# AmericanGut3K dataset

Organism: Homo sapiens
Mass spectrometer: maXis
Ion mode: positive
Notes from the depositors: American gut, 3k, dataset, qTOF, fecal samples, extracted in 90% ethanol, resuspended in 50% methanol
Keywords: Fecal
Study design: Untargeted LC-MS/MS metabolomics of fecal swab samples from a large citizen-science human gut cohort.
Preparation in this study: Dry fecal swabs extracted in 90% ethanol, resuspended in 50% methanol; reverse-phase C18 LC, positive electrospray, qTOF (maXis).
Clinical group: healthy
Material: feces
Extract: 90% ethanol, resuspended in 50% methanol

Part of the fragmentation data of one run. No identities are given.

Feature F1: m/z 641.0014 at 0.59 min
[371.9630,722] [381.3035,917] [415.9869,694] [418.9506,889] [447.8980,639] [497.1957,917] [507.8321,1000] [602.0279,972] [606.9732,806] [641.0103,778]

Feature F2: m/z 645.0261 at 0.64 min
[97.0613,1000] [359.9465,844] [385.2896,969] [388.8912,688] [409.1786,719] [456.2020,750] [493.4133,907] [514.8553,938] [582.0316,844] [641.5219,844]

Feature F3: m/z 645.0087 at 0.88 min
[264.8501,257] [290.9336,257] [399.0774,330] [477.0367,229] [480.0495,266] [500.8180,239] [567.1290,275] [591.0908,321] [610.5005,303] [645.0046,1000]

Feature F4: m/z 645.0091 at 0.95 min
[160.0310,698] [250.8809,674] [390.0168,674] [426.7902,628] [474.2793,581] [501.0387,698] [501.4388,674] [568.8986,605] [610.3139,953] [619.9852,1000]

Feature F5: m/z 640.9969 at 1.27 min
[217.0340,333] [310.0044,349] [454.2747,460] [460.7720,365] [497.7486,397] [542.3659,349] [575.9546,413] [582.0086,365] [598.8505,365] [641.0012,1000]

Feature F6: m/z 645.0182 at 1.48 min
[279.0598,146] [298.2292,326] [386.7952,208] [430.7415,201] [467.8878,181] [522.7230,201] [573.7337,188] [595.1266,201] [621.1469,188] [645.0106,1000]

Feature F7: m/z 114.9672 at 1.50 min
[90.9462,1000] [100.9433,686] [108.9563,915]

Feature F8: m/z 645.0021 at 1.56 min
[277.0870,756] [390.8452,537] [485.8657,634] [515.9330,390] [517.9861,585] [540.8603,390] [587.3358,732] [602.0252,1000] [607.8926,805]

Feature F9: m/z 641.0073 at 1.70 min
[138.0588,382] [138.9954,618] [227.9941,655] [307.8942,455] [324.9220,618] [489.9278,600] [495.9638,618] [518.0267,436] [540.0005,527] [640.9996,1000]

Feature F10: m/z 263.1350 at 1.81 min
[174.9628,65] [182.9777,83] [206.0074,50] [221.9760,55] [244.9442,138] [245.8997,75] [259.0026,53] [259.7551,50] [261.1293,1000] [263.1371,233]

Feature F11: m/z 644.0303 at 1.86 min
[228.9733,355] [229.9203,301] [311.8674,398] [328.8546,258] [471.0817,430] [571.9730,258] [583.9600,280] [602.0349,538] [625.0102,301] [641.0016,1000]

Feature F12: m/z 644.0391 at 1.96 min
[120.9789,500] [312.0219,500] [344.0542,484] [370.9602,433] [397.9778,533] [426.4037,517] [510.8420,450] [533.4014,800] [588.9888,450] [641.0027,1000]

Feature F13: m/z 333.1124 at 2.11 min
[177.1134,667] [199.1595,970] [201.1000,970] [216.8079,970] [216.9517,1000] [233.1122,758] [248.9985,697] [250.9756,727] [326.8565,788] [331.1862,940]

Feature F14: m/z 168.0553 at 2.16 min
[84.9590,229] [116.9633,182] [123.0450,96] [126.0771,96] [137.0375,109] [138.9806,119] [144.9808,99] [148.0445,116] [151.0968,103] [168.0561,1000]

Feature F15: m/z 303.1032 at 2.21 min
[89.0648,493] [149.0968,380] [186.1088,718] [188.9784,352] [262.1040,423] [278.8081,366] [279.9890,493] [281.9157,578] [285.1893,394] [303.1024,1000]

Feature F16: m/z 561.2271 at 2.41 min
[159.1110,97] [164.9285,123] [271.0101,101] [374.1440,97] [411.1285,104] [413.6990,104] [416.0901,101] [481.0845,101] [481.2653,330] [561.2323,1000]

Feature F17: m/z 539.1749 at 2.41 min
[124.9989,98] [419.2278,172] [432.4600,107] [471.0517,147] [472.4959,92] [481.1370,89] [485.5805,132] [507.0467,92] [514.7390,132] [539.1736,1000]

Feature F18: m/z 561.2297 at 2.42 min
[115.9737,66] [169.0256,66] [173.0926,66] [463.2527,68] [481.2566,206] [482.2704,124] [520.9022,63] [543.2230,61] [559.1930,93] [561.2300,1000]

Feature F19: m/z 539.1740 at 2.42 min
[89.0596,258] [126.0075,128] [148.1158,93] [274.1337,81] [395.8009,87] [419.2220,365] [432.9719,87] [439.2378,142] [455.0121,78] [539.1755,1000]

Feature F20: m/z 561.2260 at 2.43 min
[344.0579,78] [353.0525,74] [383.0778,74] [408.9102,70] [430.2258,66] [481.2634,171] [498.8031,79] [541.2629,64] [543.2210,153] [561.2230,1000]

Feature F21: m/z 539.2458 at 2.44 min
[123.1178,284] [203.1056,231] [247.9292,224] [271.9924,381] [401.0905,239] [417.3521,284] [419.2198,1000] [427.1747,246] [474.0390,239] [539.2538,865]

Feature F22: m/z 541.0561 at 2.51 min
[156.0115,214] [271.0315,1000] [272.0319,106] [273.0312,78] [274.0234,31] [459.2827,57]

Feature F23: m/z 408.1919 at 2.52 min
[86.1000,51] [271.0320,48] [293.9890,42] [337.0636,52] [349.1818,669] [350.1761,61] [363.8769,43] [383.9872,65] [385.9360,42] [408.1901,1000]

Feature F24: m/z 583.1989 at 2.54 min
[89.0614,104] [133.0837,101] [140.9077,97] [150.9910,94] [241.0912,101] [413.3266,91] [517.3969,117] [569.3441,94] [580.1166,130] [583.1979,1000]

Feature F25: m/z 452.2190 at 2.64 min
[127.0374,38] [226.0254,35] [261.0157,37] [276.0883,30] [296.9724,41] [393.2090,595] [394.2162,181] [432.2586,33] [449.9044,47] [452.2177,1000]

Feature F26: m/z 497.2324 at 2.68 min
[177.1058,33] [185.0002,33] [242.0379,35] [299.0727,54] [427.1218,48] [433.1726,44] [446.1710,42] [451.2190,40] [495.2397,1000] [497.2344,489]

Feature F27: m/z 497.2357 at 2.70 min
[95.0847,35] [268.0864,48] [451.2108,48] [495.2398,1000] [497.2367,736]

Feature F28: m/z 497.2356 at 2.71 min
[437.2345,141] [438.2432,41] [495.2396,1000] [497.2360,284]

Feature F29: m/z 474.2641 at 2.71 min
[87.0440,37] [89.0599,365] [133.0852,381] [177.1112,148] [221.1393,64] [265.1641,37] [371.2233,30] [415.2610,33] [459.2815,1000] [460.2840,160]

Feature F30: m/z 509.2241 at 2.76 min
[87.0429,59] [133.0835,77] [182.0622,77] [276.9883,66] [300.0955,73] [305.9561,70] [443.4168,75] [451.2155,82] [452.2306,100] [509.2249,1000]

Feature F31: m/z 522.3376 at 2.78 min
[89.0594,457] [133.0852,480] [177.1118,210] [221.1377,53] [265.1649,34] [459.2764,37] [503.3058,1000] [504.3082,233] [520.3318,881] [522.3353,42]

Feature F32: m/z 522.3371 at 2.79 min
[89.0598,411] [133.0853,430] [177.1118,196] [221.1366,42] [265.1651,38] [503.3063,1000] [504.3108,224] [505.3088,43] [520.3329,873] [522.3299,37]

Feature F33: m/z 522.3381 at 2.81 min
[87.0437,50] [89.0594,328] [133.0850,418] [177.1113,156] [221.1386,32] [503.3059,1000] [504.3088,177] [505.3105,60] [520.3331,840] [522.3393,74]

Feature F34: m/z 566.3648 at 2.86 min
[89.0597,270] [133.0850,232] [177.1116,104] [221.1381,36] [547.3316,618] [548.3348,157] [549.3408,46] [564.3594,1000] [566.3657,57]

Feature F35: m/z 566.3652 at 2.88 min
[87.0445,39] [89.0594,313] [133.0859,365] [177.1109,147] [221.1395,45] [265.1641,45] [547.3326,610] [548.3374,155] [564.3579,1000] [566.3648,60]

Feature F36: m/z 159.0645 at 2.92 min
[103.0226,78] [114.9669,89] [116.9797,52] [117.0563,84] [121.0545,104] [131.0912,124] [138.0266,98] [159.0624,1000]

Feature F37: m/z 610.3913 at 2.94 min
[87.0430,37] [89.0592,246] [133.0854,315] [177.1122,119] [591.3594,463] [592.3619,118] [608.3853,1000] [610.3903,61]

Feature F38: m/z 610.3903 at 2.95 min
[89.0595,217] [133.0856,255] [177.1113,100] [591.3593,453] [592.3609,138] [608.3854,1000] [610.3905,93]

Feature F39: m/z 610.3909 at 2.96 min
[89.0592,218] [133.0853,248] [177.1130,98] [221.1382,37] [591.3591,446] [592.3608,124] [608.3837,1000] [610.3887,53]

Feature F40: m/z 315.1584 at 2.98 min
[149.0547,125] [175.0828,69] [207.0568,105] [234.0748,97] [237.0646,82] [240.1126,145] [257.9455,69] [275.0216,71] [277.0948,176] [315.1554,1000]

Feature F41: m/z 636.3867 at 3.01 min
[89.0586,1000] [133.0855,632] [134.0907,86] [135.0985,80] [175.1000,98] [177.1118,508] [265.1653,65] [353.2126,89] [547.3401,103] [636.3888,468]

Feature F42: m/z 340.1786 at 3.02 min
[89.0606,30] [111.0374,21] [133.0895,29] [144.0820,23] [166.0983,18] [214.0444,21] [337.6784,35] [338.1803,31] [338.6704,22] [340.1788,1000]

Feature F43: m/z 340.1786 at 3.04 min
[98.9741,24] [134.0450,31] [188.1047,24] [249.0785,35] [276.1565,28] [279.1034,31] [279.1568,30] [329.6859,37] [338.1787,40] [340.1772,1000]

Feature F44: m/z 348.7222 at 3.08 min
[80.0545,147] [89.0595,1000] [133.0849,622] [144.0767,287] [155.0960,190] [166.0883,221] [177.1128,845] [221.1407,287] [265.1722,182] [347.1685,260]

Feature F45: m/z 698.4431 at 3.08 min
[87.0439,42] [89.0602,250] [133.0853,263] [177.1124,102] [221.1380,46] [679.4061,262] [680.4198,48] [696.3698,33] [696.4364,1000] [698.4467,85]

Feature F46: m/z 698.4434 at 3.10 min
[87.0431,45] [89.0593,300] [133.0857,310] [177.1108,125] [221.1368,40] [679.4144,249] [680.4161,90] [696.4365,1000] [698.4435,49]

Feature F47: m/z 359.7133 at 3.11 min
[89.0598,796] [133.0893,191] [144.0749,191] [166.0899,488] [188.1019,1000] [251.0790,204] [254.1509,181] [277.1060,187] [304.1315,154] [351.2048,217]

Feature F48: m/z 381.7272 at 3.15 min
[89.0597,918] [133.0838,1000] [144.0753,440] [166.0892,384] [167.0890,145] [177.1118,299] [188.1041,406] [210.1151,335] [232.1313,215] [373.2138,303]

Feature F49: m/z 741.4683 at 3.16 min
[88.0453,98] [89.0598,842] [133.0856,1000] [177.1124,344] [221.1371,143] [339.1747,91] [353.2155,111] [723.4368,664] [725.4299,101] [741.4658,859]

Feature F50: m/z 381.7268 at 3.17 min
[89.0599,1000] [133.0847,812] [144.0751,496] [166.0900,939] [177.1129,414] [178.1176,238] [188.1044,562] [207.0522,238] [210.1158,258] [232.1403,250]

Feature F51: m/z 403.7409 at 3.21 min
[89.0588,1000] [133.0844,901] [144.0753,208] [166.0873,470] [177.1085,489] [188.1042,460] [221.1385,348] [384.2334,216] [395.2281,943] [395.7298,242]

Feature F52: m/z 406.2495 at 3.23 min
[80.0546,149] [89.0591,970] [102.0684,139] [124.0798,162] [133.0852,1000] [146.0931,177] [155.0999,281] [177.1128,572] [199.1276,127] [221.1381,260]

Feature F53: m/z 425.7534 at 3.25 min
[89.0590,944] [133.0858,1000] [144.0777,322] [166.0907,181] [177.1119,392] [188.1037,360] [210.1156,270] [406.7580,211] [417.2380,853] [417.7413,435]

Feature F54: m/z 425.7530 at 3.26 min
[89.0589,1000] [133.0853,515] [166.0902,411] [177.1118,271] [188.1035,292] [210.1160,221] [221.1409,203] [232.1255,203] [417.2419,811] [417.7446,311]

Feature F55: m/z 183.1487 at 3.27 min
[85.0681,63] [120.9539,58] [147.1111,63] [151.0436,101] [156.1389,1000] [156.9787,60] [159.9677,138] [161.0967,97] [177.9750,58] [183.1505,669]

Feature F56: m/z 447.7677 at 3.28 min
[89.0610,598] [133.0852,1000] [177.1120,628] [188.1054,789] [210.1165,648] [232.1319,535] [243.1549,241] [428.2671,244] [439.2570,286] [439.7507,352]

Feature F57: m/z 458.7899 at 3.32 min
[89.0591,1000] [133.0854,625] [166.0884,175] [177.1117,476] [188.1038,107] [199.1281,424] [221.1366,493] [265.1655,121] [425.7227,106] [457.2356,895]

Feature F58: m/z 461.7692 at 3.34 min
[89.0595,976] [133.0844,1000] [144.0771,243] [166.0911,160] [177.1136,457] [188.1031,180] [199.1256,106] [210.1144,102] [221.1404,177] [232.1260,164]

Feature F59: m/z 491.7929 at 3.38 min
[89.0597,974] [133.0853,1000] [166.0907,395] [177.1109,748] [188.1036,618] [232.1307,433] [254.1418,308] [483.2794,728] [483.7841,474] [491.7864,333]

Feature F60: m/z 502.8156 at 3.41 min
[89.0583,738] [133.0862,1000] [166.0934,155] [177.1112,562] [188.1030,348] [210.1181,219] [221.1367,338] [243.1491,168] [265.1625,117] [501.2618,773]

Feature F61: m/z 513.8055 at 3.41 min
[89.0582,1000] [133.0851,998] [166.0914,513] [188.1080,397] [199.1257,271] [221.1389,381] [232.1357,480] [505.2946,588] [505.7928,419] [513.8063,791]

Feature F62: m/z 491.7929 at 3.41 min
[89.0583,998] [103.0388,206] [133.0856,971] [155.0980,189] [177.1117,1000] [193.0478,248] [199.1236,214] [221.1376,269] [243.1519,238] [483.2799,209]

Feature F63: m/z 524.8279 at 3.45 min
[89.0596,963] [133.0853,1000] [166.0915,174] [177.1127,578] [199.1260,153] [210.1124,174] [221.1386,285] [232.1303,175] [265.1598,137] [523.2744,678]

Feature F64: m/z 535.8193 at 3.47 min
[89.0595,913] [133.0848,1000] [177.1125,417] [188.1046,268] [193.0485,505] [237.0775,271] [519.2372,370] [524.8278,265] [527.3036,593] [527.8090,484]

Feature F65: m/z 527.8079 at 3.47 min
[87.0456,174] [89.0592,1000] [133.0854,924] [144.0770,260] [166.0874,181] [177.1114,594] [188.1050,145] [221.1391,185] [232.1273,144] [243.1531,166]

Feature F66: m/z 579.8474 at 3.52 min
[89.0601,1000] [133.0848,662] [149.0217,348] [166.0888,298] [177.1115,302] [193.0497,829] [237.0782,351] [568.8627,306] [571.3340,704] [579.8429,844]

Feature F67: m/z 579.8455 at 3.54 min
[89.0592,974] [133.0851,663] [177.1119,429] [193.0493,673] [232.1319,249] [568.8603,261] [571.3326,757] [571.8369,436] [577.8729,326] [579.8442,1000]

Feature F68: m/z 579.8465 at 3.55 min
[89.0596,885] [133.0849,1000] [155.0992,200] [177.1120,694] [193.0498,284] [563.2662,222] [568.8557,199] [571.3296,533] [571.8347,310] [579.8448,912]

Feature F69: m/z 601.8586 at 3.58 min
[89.0596,1000] [133.0850,981] [144.0786,291] [177.1107,560] [221.1433,160] [232.1290,230] [593.3492,567] [593.8489,339] [599.3859,185] [601.8615,521]

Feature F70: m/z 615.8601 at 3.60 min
[89.0601,801] [124.0821,104] [133.0851,1000] [177.1116,408] [188.1034,235] [221.1351,130] [232.1284,120] [243.1496,107] [254.1428,100] [612.8179,103]

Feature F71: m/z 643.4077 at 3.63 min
[89.0605,964] [124.0826,262] [133.0850,1000] [177.1112,624] [188.1028,351] [634.8795,295] [634.9071,348] [635.3896,284] [637.3712,496] [643.4012,902]

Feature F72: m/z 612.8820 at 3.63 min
[89.0599,1000] [133.0851,809] [144.0795,142] [177.1107,182] [200.9062,122] [221.1366,612] [232.1201,187] [243.1548,236] [265.1766,231] [611.3311,264]

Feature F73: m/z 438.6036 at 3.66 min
[89.0591,833] [102.0670,500] [133.0855,1000] [144.0742,534] [155.0974,375] [166.0935,375] [177.1108,966] [178.1146,207] [221.1411,326] [309.1862,210]

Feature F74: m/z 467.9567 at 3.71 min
[87.0425,186] [89.0595,879] [124.0796,195] [133.0858,1000] [155.0997,302] [177.1114,673] [188.1037,176] [199.1240,204] [215.1276,251] [221.1372,271]

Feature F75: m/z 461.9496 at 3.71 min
[80.0557,124] [87.0434,171] [89.0579,488] [124.0781,194] [133.0872,1000] [146.0949,176] [155.0990,268] [166.0899,122] [177.1129,660] [221.1383,217]

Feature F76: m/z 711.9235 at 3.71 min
[80.0545,331] [89.0604,733] [133.0829,1000] [177.1108,482] [193.0462,648] [276.1571,387] [700.9354,723] [703.9017,266] [709.4576,919] [709.9476,859]

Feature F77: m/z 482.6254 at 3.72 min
[89.0592,973] [102.0667,235] [133.0868,1000] [144.0766,304] [146.0920,218] [155.1004,200] [166.0902,603] [177.1129,414] [188.1042,312] [199.1236,214]

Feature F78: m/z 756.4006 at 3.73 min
[133.0854,427] [149.0214,266] [193.0475,1000] [194.0517,215] [237.0757,792] [243.1224,175] [265.1643,197] [451.6764,161] [557.1240,157] [756.4091,814]

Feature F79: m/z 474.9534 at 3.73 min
[89.0588,1000] [102.0662,211] [124.0802,218] [133.0856,875] [146.0941,305] [155.0985,186] [166.0891,141] [168.1082,167] [177.1134,420] [188.1070,146]

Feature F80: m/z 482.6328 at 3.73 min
[80.0559,146] [89.0593,1000] [124.0818,256] [133.0843,573] [155.0995,179] [166.0894,315] [177.1129,646] [188.1033,289] [199.1276,229] [221.1366,196]

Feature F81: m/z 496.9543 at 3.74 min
[80.0539,148] [89.0596,813] [133.0856,1000] [144.0817,144] [155.0975,312] [166.0889,266] [177.1124,660] [188.1029,274] [219.7735,120] [221.1377,285]

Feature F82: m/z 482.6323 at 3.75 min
[89.0586,1000] [102.0684,262] [124.0804,207] [133.0842,649] [144.0765,128] [155.1000,422] [177.1122,278] [188.1048,121] [221.1378,214] [232.1261,223]

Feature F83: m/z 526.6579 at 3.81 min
[80.0529,268] [87.0422,159] [89.0609,1000] [124.0794,241] [131.0738,168] [133.0849,759] [166.0923,250] [177.1123,663] [188.1062,161] [243.1500,175]

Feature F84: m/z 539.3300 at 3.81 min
[89.0595,859] [133.0851,1000] [166.0922,308] [177.1117,500] [188.1030,323] [215.1290,280] [221.1378,222] [232.1314,355] [243.1529,184] [265.1637,250]

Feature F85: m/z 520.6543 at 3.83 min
[89.0624,428] [102.0673,228] [111.0728,132] [124.0800,289] [133.0866,1000] [146.0993,271] [155.0999,314] [177.1110,314] [199.1325,261] [221.1412,175]

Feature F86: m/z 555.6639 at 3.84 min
[89.0591,895] [102.0676,239] [133.0852,646] [144.0710,261] [145.0795,242] [177.1109,1000] [188.1033,484] [221.1372,761] [243.1440,210] [309.1778,302]

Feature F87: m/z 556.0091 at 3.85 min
[89.0593,1000] [133.0855,643] [146.0953,201] [155.0987,192] [177.1113,326] [199.1258,225] [210.1133,252] [215.1262,197] [232.1308,261] [548.3118,173]

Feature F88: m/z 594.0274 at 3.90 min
[80.0539,133] [89.0592,410] [102.0675,159] [133.0855,1000] [146.0946,227] [155.0996,213] [177.1110,533] [221.1396,336] [254.1403,143] [265.1633,172]

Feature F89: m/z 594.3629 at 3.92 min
[89.0588,1000] [117.0952,157] [133.0873,879] [155.1001,478] [177.1092,417] [188.1030,192] [199.1219,163] [221.1344,234] [280.1527,218] [591.3162,244]

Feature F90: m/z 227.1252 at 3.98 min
[101.9405,46] [113.0588,44] [121.1006,50] [131.0372,50] [131.9763,48] [154.0515,110] [186.1258,52] [193.0608,60] [222.0749,70] [227.1245,1000]

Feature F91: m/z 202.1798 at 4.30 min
[125.0922,24] [137.9628,65] [156.1728,33] [160.9460,39] [174.1864,359] [175.1926,53] [184.1703,201] [184.2030,29] [202.1782,1000]

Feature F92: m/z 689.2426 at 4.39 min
[117.0698,87] [199.1231,87] [218.0924,70] [331.1747,103] [385.1103,87] [401.0023,77] [430.1092,68] [432.3145,70] [651.3087,73] [689.2408,1000]

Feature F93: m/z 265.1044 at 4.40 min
[88.0761,49] [93.0644,71] [149.0987,74] [153.0487,74] [211.0518,90] [223.0499,49] [245.1176,66] [259.0525,52] [263.2486,55] [265.1046,1000]

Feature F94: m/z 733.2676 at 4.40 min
[87.0446,72] [161.0944,62] [193.0518,67] [335.9659,63] [379.1598,80] [383.1110,65] [449.0245,56] [542.2292,55] [667.2820,68] [733.2723,1000]

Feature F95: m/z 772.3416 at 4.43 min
[89.0583,163] [133.0840,177] [193.0486,630] [385.0923,1000] [386.0942,461] [429.1119,174] [429.1245,213] [517.1685,130] [755.3369,221] [772.3354,290]

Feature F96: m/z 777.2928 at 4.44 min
[215.0336,47] [359.0816,46] [386.0977,56] [491.1643,47] [655.2228,51] [679.0898,40] [756.3193,54] [773.3311,40] [775.3220,57] [777.2915,1000]

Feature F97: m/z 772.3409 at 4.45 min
[133.0859,301] [193.0543,271] [341.0661,312] [361.1120,199] [385.0910,1000] [386.0961,590] [429.1165,357] [473.1434,184] [755.3138,248] [772.3411,985]

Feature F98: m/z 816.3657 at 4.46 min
[89.0590,308] [177.1108,132] [193.0498,367] [237.0772,162] [359.0780,158] [385.0939,861] [386.0923,172] [429.1319,285] [473.1466,134] [816.3592,1000]

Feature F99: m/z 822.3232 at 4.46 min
[188.0178,122] [193.0485,125] [195.0500,99] [237.0712,116] [293.0771,113] [311.1366,134] [357.3141,128] [385.0894,137] [802.3355,107] [822.3148,1000]

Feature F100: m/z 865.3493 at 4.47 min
[177.1112,66] [376.2249,49] [385.0866,89] [429.1203,54] [577.1115,59] [738.2272,58] [749.2635,45] [861.4006,128] [862.3969,67] [865.3513,1000]
